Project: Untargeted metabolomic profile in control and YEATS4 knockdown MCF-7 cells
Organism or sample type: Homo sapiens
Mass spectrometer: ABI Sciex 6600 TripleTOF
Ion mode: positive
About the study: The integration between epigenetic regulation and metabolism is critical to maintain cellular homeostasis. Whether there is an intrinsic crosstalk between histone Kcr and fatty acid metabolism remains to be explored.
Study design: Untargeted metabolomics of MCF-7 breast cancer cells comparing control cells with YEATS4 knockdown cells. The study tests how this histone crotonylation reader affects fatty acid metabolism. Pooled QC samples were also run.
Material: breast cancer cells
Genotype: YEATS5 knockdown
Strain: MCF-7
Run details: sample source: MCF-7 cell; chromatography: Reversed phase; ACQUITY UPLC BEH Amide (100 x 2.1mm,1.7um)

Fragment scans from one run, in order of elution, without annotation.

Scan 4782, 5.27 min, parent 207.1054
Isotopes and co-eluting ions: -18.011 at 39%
strong (>30%): 60.047 70.068 74.060
medium (5-30%): 42.035 56.053 57.034 102.057 120.084

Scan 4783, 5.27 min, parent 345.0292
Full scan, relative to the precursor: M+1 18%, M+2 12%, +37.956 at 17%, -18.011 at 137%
strong (>30%): 60.045 70.064 74.060 171.121 176.886
medium (5-30%): 96.907 102.055 106.031 130.938 131.123 132.895 155.071 159.085 160.908

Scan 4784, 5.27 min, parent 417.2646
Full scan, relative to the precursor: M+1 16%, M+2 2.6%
strong (>30%): 417.265
medium (5-30%): 86.099 156.118 158.098 175.124 225.131 271.188 399.251
weak (<5%): 70.065 112.087 116.073 197.137 288.212 387.243

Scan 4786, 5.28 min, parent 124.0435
strong (>30%): 42.036
medium (5-30%): 80.052 81.056 95.066
weak (<5%): 68.058 78.035 82.053 83.004 109.061 111.007

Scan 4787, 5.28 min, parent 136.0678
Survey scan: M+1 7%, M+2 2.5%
strong (>30%): 119.038
medium (5-30%): 67.029 91.058 92.028 94.043 109.051 136.067
weak (<5%): 65.019

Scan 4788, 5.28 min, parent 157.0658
strong (>30%): 82.055 83.064 111.059
medium (5-30%): 43.018 54.985 65.042 70.071 72.084 78.031 80.051 94.054 95.063 98.980 119.039

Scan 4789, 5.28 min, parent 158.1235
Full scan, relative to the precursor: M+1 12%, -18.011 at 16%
strong (>30%): 42.037 43.017 45.034 56.967 57.938 68.050 69.071 70.069 72.082 83.064 84.083 87.048 98.976 112.061

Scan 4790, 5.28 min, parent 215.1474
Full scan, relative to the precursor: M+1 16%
strong (>30%): 72.082
medium (5-30%): 70.067 169.137 215.144

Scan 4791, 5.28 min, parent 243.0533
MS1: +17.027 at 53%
strong (>30%): 42.947 55.017 67.986 72.084 83.975 98.977 100.973 108.048 110.069 111.070 112.028 119.096 127.091 140.015

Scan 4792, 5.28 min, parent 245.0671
strong (>30%): 46.066 58.067 59.073 70.067 80.052 84.048 102.974 114.042 125.024 142.043 184.100
medium (5-30%): 71.065 82.067 86.035

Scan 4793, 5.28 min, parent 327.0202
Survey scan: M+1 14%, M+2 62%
strong (>30%): 98.986
medium (5-30%): 59.047 80.976 83.021 142.039 155.085 156.969 180.123 195.012 219.009 222.004 251.052 256.805 291.173

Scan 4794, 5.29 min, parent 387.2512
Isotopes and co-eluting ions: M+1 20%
strong (>30%): 57.056 58.903 60.054 70.057 128.080 175.133 191.173 235.936 240.818 257.152 291.156 361.870 363.023 387.257

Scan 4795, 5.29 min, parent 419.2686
strong (>30%): 419.265
medium (5-30%): 71.085 86.099 87.102 131.121 175.126 176.130 177.133 197.135 225.129 226.131 272.186 273.195 401.248

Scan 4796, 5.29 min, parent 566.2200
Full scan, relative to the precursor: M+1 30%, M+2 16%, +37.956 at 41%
strong (>30%): 147.074 163.900 245.089 247.082 262.112 393.156 401.250 419.274
medium (5-30%): 86.095 87.098 104.058 130.101 160.012 175.117

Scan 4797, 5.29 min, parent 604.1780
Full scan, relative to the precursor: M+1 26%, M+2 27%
strong (>30%): 52.072 88.086 129.099 185.210 188.811 262.118 281.186 303.116 304.816 323.380 354.241 358.198 386.176 586.330

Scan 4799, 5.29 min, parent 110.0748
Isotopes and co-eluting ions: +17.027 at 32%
strong (>30%): 44.050 48.906 53.073 54.967 56.048 57.931 58.963 60.887 65.054 66.987 70.097 74.890 79.002 83.049

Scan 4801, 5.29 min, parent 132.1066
strong (>30%): 43.055 44.051 55.055 62.929 72.083 73.085 86.096
medium (5-30%): 41.039 45.037 56.051 57.062 58.065 60.049 69.074

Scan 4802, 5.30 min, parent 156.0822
strong (>30%): 83.065 93.044 110.073
medium (5-30%): 43.029 44.050 56.052 56.967 68.053 81.049 82.057 86.099 95.064
weak (<5%): 41.040 54.034

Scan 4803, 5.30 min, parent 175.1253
strong (>30%): 70.067
medium (5-30%): 60.057 74.008 130.074
weak (<5%): 71.052 72.085 73.030 83.062 88.021 98.062 98.977 110.073 116.076

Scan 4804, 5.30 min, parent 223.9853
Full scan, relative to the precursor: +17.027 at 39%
strong (>30%): 44.073 45.032 55.059 56.927 61.018 70.064 74.006 79.056 82.017 86.984 89.981 93.072 100.026 122.042

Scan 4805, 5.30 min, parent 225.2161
strong (>30%): 70.067 96.082 101.012 111.007
medium (5-30%): 72.081 72.928 79.055 83.000 93.072 94.067 95.063 98.101 124.032 139.128

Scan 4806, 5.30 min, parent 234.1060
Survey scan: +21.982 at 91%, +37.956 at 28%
strong (>30%): 45.033 55.056 69.035 83.054 84.049 89.059 101.065 111.047 114.058 123.059 124.073 151.863 155.077 173.088

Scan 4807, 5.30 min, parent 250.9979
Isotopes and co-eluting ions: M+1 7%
strong (>30%): 196.971 223.983
medium (5-30%): 72.085 88.025 157.976 176.882 216.122 250.997

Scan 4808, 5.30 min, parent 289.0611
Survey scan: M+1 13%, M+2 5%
strong (>30%): 112.026 128.110 140.021 158.034 186.025 215.055 243.052
medium (5-30%): 46.062 84.047 86.103 116.021 169.048 197.048 214.026

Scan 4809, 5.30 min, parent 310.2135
strong (>30%): 41.041 52.975 57.073 70.067 98.067 101.060 116.076 170.069 171.071 180.078 213.130 236.137 292.205 310.213

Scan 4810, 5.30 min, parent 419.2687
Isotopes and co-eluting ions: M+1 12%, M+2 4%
strong (>30%): 86.096 116.073 156.120 157.124 175.119 176.879 177.125 271.181 273.186 401.256
medium (5-30%): 70.068 71.088 113.075 115.090

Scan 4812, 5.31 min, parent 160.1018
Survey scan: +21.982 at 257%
strong (>30%): 100.079
medium (5-30%): 44.052 52.031 58.992 68.054 70.068 71.076 72.083 80.052 82.067 85.013 86.013 114.045 160.103

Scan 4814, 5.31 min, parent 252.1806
strong (>30%): 252.178
medium (5-30%): 43.988 57.072 59.051 66.941 72.082 84.083 85.050 89.013 98.061 101.063 155.120 178.105 223.983

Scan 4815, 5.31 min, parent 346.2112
strong (>30%): 70.064 72.081 86.101 98.984 136.069 174.996 176.993 252.180
medium (5-30%): 101.927 117.913 147.016 160.083 163.083 170.078

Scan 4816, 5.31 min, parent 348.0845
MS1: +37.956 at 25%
strong (>30%): 98.987 136.065
medium (5-30%): 94.933 97.032 104.055 159.034 167.953 216.031 242.021 265.808 285.194 328.793 346.091 348.089

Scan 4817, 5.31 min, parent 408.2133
strong (>30%): 126.060 144.068
medium (5-30%): 60.051 72.080 84.047 95.007 118.092 136.069 138.061 186.083 204.094 205.129 225.137 253.128

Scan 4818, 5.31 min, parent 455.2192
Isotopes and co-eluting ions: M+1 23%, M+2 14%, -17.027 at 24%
strong (>30%): 166.092 179.055 299.114 381.221 437.199
medium (5-30%): 137.052 169.926 176.871 186.089 210.060 216.976 233.071 249.720 263.974

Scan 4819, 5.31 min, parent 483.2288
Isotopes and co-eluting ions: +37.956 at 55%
strong (>30%): 60.909 74.931 84.042 86.101 87.047 116.079 126.061 126.907 166.092 167.088 176.121 190.142 246.087 263.114

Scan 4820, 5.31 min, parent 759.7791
strong (>30%): 135.818 722.760 723.251 745.300
medium (5-30%): 97.063 129.971 149.091 161.068 176.869 246.021 255.723 260.810 281.066 293.018

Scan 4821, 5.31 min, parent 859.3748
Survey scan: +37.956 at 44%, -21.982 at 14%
strong (>30%): 74.886 75.963 156.167 173.890 176.890 195.065 258.010 263.990 267.930 406.824 722.756 731.236 731.734 798.233

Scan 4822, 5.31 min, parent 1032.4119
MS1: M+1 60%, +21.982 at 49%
strong (>30%): 1032.424
medium (5-30%): 40.013 77.093 80.020 153.128 160.815 214.968 270.143 299.690 328.278 428.053 525.400 753.737 859.373

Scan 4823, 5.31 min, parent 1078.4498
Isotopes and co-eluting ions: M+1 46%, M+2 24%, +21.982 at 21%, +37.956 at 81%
strong (>30%): 1078.453
medium (5-30%): 45.067 110.919 183.116 258.888 342.149 388.835 391.881 428.030 525.387 530.473 637.514 668.345 1032.397

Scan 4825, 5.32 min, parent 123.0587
strong (>30%): 42.035 80.052
medium (5-30%): 41.026 51.027 53.039 78.040 94.067 95.070 96.045 123.059
weak (<5%): 52.026 54.028 55.894 65.899

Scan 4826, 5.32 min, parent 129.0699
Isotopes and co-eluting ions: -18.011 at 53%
strong (>30%): 83.063
medium (5-30%): 42.034 59.063 70.070 80.051 82.055 84.084

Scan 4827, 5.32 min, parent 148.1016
strong (>30%): 67.057 74.008 84.082
medium (5-30%): 42.034 43.018 46.998 56.049 69.060 85.066 88.024 102.002 120.015
weak (<5%): 44.980 58.069

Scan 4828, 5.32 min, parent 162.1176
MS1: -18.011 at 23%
strong (>30%): 44.050 56.051 57.033 60.084 74.006 79.055 84.048 85.033 88.021 102.092 103.045 128.835 162.120
medium (5-30%): 41.041

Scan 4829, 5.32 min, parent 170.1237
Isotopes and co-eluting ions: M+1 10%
strong (>30%): 170.124
medium (5-30%): 128.073
weak (<5%): 44.052 55.055 58.067 83.076 84.082 96.087 98.099 100.077 110.066 124.090 135.064 154.093

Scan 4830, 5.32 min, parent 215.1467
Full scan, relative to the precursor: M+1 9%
strong (>30%): 72.082 170.120
medium (5-30%): 58.066 70.065 74.099 84.083 98.977 112.077 128.078 215.146
weak (<5%): 82.068 92.067 96.047 152.045

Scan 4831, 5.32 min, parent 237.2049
strong (>30%): 108.045 125.072
medium (5-30%): 57.071 72.080 80.055 97.060 98.980 117.062 118.072 135.101 146.040 153.140 158.096 161.077

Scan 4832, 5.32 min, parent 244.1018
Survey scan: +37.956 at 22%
strong (>30%): 70.069 84.048 110.073
medium (5-30%): 56.057 68.053 81.077 83.059 88.036 93.051 95.066 99.031 101.069 111.005 198.097

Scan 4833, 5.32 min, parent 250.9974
strong (>30%): 196.971 223.983
medium (5-30%): 59.051 72.082 99.081 188.121 207.050

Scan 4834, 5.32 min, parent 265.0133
strong (>30%): 122.076 196.971 223.987
medium (5-30%): 42.037 72.083 81.044 144.058 237.991 251.984
weak (<5%): 68.033 101.038 159.036 160.995 163.083

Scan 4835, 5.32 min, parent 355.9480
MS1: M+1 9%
strong (>30%): 89.060 116.073 287.904 314.924 315.910 342.924 343.919
medium (5-30%): 64.933 91.056 118.080 137.090 146.040 151.993 181.821

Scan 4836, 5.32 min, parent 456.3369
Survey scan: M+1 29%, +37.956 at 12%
strong (>30%): 244.173 456.340
medium (5-30%): 101.113 129.107 147.117 185.175 213.167 226.163
weak (<5%): 70.069 84.085 357.276 438.211

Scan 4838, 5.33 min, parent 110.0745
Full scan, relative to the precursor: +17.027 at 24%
strong (>30%): 64.971
medium (5-30%): 40.927 42.036 43.018 43.954 45.060 46.001 47.950 50.977 51.945 56.049 62.012 83.065 93.050

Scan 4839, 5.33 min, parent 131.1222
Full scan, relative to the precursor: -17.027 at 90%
strong (>30%): 72.082
medium (5-30%): 43.019 55.055
weak (<5%): 60.047 114.093

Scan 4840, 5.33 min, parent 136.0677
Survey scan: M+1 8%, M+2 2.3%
strong (>30%): 119.038 136.065
medium (5-30%): 91.054 92.027 94.042
weak (<5%): 67.033 72.082 109.055

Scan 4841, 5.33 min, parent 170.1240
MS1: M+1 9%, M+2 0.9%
strong (>30%): 170.122
medium (5-30%): 84.083 128.072
weak (<5%): 55.057 58.066 81.072 82.069 83.077 93.059 97.091 100.078 110.100 124.090

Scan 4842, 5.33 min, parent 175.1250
strong (>30%): 70.065 170.126
medium (5-30%): 60.058 72.081 84.083 88.022 116.080 128.075
weak (<5%): 42.035 56.051 71.050 74.007 83.074 86.006

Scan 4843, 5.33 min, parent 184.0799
strong (>30%): 71.074 86.099 98.987 125.003
medium (5-30%): 45.037 58.068 60.084 83.000 111.007 121.043 149.039 166.063
weak (<5%): 56.051 70.065

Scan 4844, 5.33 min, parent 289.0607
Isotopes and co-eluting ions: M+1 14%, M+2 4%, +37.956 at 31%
strong (>30%): 112.022 140.022 158.033 186.024 243.056
medium (5-30%): 83.000 86.098 111.008 116.021 120.103 125.005 170.128 197.041 215.063

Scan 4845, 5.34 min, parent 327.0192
strong (>30%): 98.987
medium (5-30%): 156.969 186.025
weak (<5%): 70.068 77.083 128.086 138.068 151.072 158.026 175.002 179.082 196.172 209.114 243.056

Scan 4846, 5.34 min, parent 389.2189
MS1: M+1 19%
strong (>30%): 70.067 169.136 197.135
medium (5-30%): 71.088 72.082 86.870 130.059 175.082 187.116 256.140 284.170 302.182
weak (<5%): 60.047 93.907

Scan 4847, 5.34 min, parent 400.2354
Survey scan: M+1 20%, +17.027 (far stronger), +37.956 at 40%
strong (>30%): 70.074 104.062 127.095 129.104 150.065 155.084 169.138 204.114 212.112 251.106 283.193
medium (5-30%): 40.964 45.952 97.028

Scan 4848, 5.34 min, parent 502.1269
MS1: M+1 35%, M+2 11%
strong (>30%): 70.069 129.109 155.035 170.033 174.010 183.026 243.056 245.072 258.068 324.063 427.071
medium (5-30%): 85.015 93.069 116.071

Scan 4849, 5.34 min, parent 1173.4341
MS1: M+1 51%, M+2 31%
strong (>30%): 1173.431
weak (<5%): 86.886 90.951 110.849 186.164 189.140 206.812 214.872 243.059 255.975 258.068 262.326 298.029 348.362

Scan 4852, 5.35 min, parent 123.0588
strong (>30%): 42.034 80.053
medium (5-30%): 41.028 53.040 78.035 123.058
weak (<5%): 44.016 64.973 77.041 82.054 94.067 96.047 106.033

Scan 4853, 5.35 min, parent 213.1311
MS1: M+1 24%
strong (>30%): 70.067
medium (5-30%): 41.041 42.037 43.018 59.940 80.049 82.043 83.064 84.080 96.049 111.051 116.073 167.102 197.098

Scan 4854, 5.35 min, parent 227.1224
strong (>30%): 84.082 98.076
medium (5-30%): 40.963 45.002 64.074 70.069 78.071 81.045 82.055 85.029 96.080 97.055 130.055 138.048

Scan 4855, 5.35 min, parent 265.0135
strong (>30%): 122.074 223.985
medium (5-30%): 81.048 84.084 144.053 196.968
weak (<5%): 82.049 85.010 101.103 103.142 107.089 116.061 121.859 125.102

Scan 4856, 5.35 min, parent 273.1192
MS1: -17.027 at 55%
strong (>30%): 123.059 141.073 147.983 223.998
medium (5-30%): 71.019 79.058 81.050 84.084 94.031 95.062 111.853 122.073 124.062 133.048

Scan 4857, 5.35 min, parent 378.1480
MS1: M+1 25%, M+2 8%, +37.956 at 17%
strong (>30%): 70.067 76.029 120.083 130.053 135.082 146.071 174.064 179.112 217.142 231.091 233.067 263.148 361.678
medium (5-30%): 58.995

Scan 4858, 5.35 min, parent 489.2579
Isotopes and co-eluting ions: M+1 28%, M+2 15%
strong (>30%): 45.934 57.972 58.088 70.065 82.946 104.059 121.121 148.063 183.152 211.147 214.131 245.140 279.116 459.119

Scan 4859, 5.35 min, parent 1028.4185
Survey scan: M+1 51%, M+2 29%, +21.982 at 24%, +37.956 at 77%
strong (>30%): 1028.415
weak (<5%): 140.096 159.041 163.074 169.860 179.954 189.115 206.123 211.147 219.051 235.110 242.179 242.934 244.953

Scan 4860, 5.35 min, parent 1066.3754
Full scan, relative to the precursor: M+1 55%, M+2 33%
strong (>30%): 1028.419 1066.373
weak (<5%): 95.097 137.955 199.933 244.221 253.237 281.834 296.688 315.121 327.864 332.924 334.927 399.103

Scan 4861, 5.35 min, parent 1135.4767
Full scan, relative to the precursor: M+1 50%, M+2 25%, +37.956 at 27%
strong (>30%): 1135.471
weak (<5%): 1066.387

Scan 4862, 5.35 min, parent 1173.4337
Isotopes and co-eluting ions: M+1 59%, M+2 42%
strong (>30%): 1135.471 1173.422

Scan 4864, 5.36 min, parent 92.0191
strong (>30%): 44.051
medium (5-30%): 42.037 43.047 45.056 46.027 48.068 49.948 53.939 56.018 57.087 61.010 63.967 70.068 82.068

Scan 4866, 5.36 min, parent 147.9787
strong (>30%): 74.007
medium (5-30%): 44.050 44.980 46.997 55.983 64.970 67.055 84.082 88.024 102.005
weak (<5%): 58.064 59.073 85.069 120.013

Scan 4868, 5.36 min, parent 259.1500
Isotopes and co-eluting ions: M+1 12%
strong (>30%): 60.058 70.069 116.073 158.098 175.124
medium (5-30%): 71.051 72.081 84.083 108.051 112.091 115.092 130.101 138.073 149.978

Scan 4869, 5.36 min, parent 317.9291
strong (>30%): 133.933 161.970
medium (5-30%): 56.002 70.066 71.019 88.925 90.055 100.073 101.014 110.073 147.981 175.123 182.880 209.919

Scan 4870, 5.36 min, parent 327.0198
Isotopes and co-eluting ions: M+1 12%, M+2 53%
strong (>30%): 98.987
medium (5-30%): 58.070 70.066 80.973 110.076 111.077 116.071 121.001 133.936 156.971 157.084 161.965 162.955 214.963

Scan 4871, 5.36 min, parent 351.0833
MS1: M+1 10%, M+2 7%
strong (>30%): 40.962 87.055 98.987 146.181 149.029 181.229 196.980 203.944 208.085 212.977 230.163 241.032 242.037 243.046

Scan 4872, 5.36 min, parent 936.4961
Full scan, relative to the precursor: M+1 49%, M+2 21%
strong (>30%): 936.499
medium (5-30%): 65.898 334.100
weak (<5%): 51.939 106.898 107.086 115.877 185.939 187.006 193.909 250.797 319.312 329.926 339.361

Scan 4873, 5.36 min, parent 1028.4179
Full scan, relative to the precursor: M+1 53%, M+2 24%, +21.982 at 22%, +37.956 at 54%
strong (>30%): 1028.411
medium (5-30%): 936.490
weak (<5%): 63.947 67.912 182.111 242.218 301.262 310.716 330.089 332.937 446.826 447.941 467.957 1025.213

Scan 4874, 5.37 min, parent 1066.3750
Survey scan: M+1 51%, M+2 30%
strong (>30%): 1028.415 1066.374
weak (<5%): 170.146 182.009 185.943 197.035 201.090 217.262 282.980 290.696 364.042 377.772 396.267 435.107

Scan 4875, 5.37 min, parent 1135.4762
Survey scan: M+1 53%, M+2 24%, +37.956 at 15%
strong (>30%): 1135.476
weak (<5%): 1066.374

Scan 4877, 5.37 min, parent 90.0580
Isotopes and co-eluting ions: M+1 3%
strong (>30%): 44.051

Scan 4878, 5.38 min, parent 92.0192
strong (>30%): 44.051
medium (5-30%): 42.035
weak (<5%): 43.920 45.056

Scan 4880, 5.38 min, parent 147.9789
strong (>30%): 44.050 68.051 74.007 86.064
medium (5-30%): 44.978 46.996 58.068 67.055 84.080 85.068 88.022 102.002
weak (<5%): 55.985 120.018

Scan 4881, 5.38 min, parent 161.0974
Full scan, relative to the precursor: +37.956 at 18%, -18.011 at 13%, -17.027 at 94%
strong (>30%): 84.044
medium (5-30%): 41.039 56.049 98.065
weak (<5%): 42.034 58.031 69.035 74.007 85.033 101.085 116.068 144.073

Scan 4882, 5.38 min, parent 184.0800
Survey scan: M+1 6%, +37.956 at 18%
strong (>30%): 71.075 86.098 98.986 125.003
medium (5-30%): 45.032 60.083 83.001 104.109 111.007 166.070
weak (<5%): 42.034 43.020 56.050 70.068

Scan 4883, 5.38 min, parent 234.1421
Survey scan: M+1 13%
strong (>30%): 85.032 86.098
medium (5-30%): 45.036 55.019 60.085 71.074 72.080 98.986 103.040 111.045 123.062 125.005 155.075 173.085

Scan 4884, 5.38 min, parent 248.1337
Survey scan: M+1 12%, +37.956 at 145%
strong (>30%): 74.063 98.980 128.005 130.053 147.080
medium (5-30%): 53.047 55.027 56.966 84.048 85.033 113.045 119.084 170.053 188.030

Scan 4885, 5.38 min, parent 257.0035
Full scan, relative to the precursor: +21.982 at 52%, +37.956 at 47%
strong (>30%): 98.978 110.077 147.983 156.079
medium (5-30%): 74.067 84.044 95.052 112.105 124.045 125.047 132.069 154.898 159.073 168.087

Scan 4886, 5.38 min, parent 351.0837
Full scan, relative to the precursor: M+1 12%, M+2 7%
strong (>30%): 351.082
medium (5-30%): 98.978 103.051 104.905 147.972 158.063 189.916 202.115 213.098 236.824 254.276 270.996 282.198 312.729
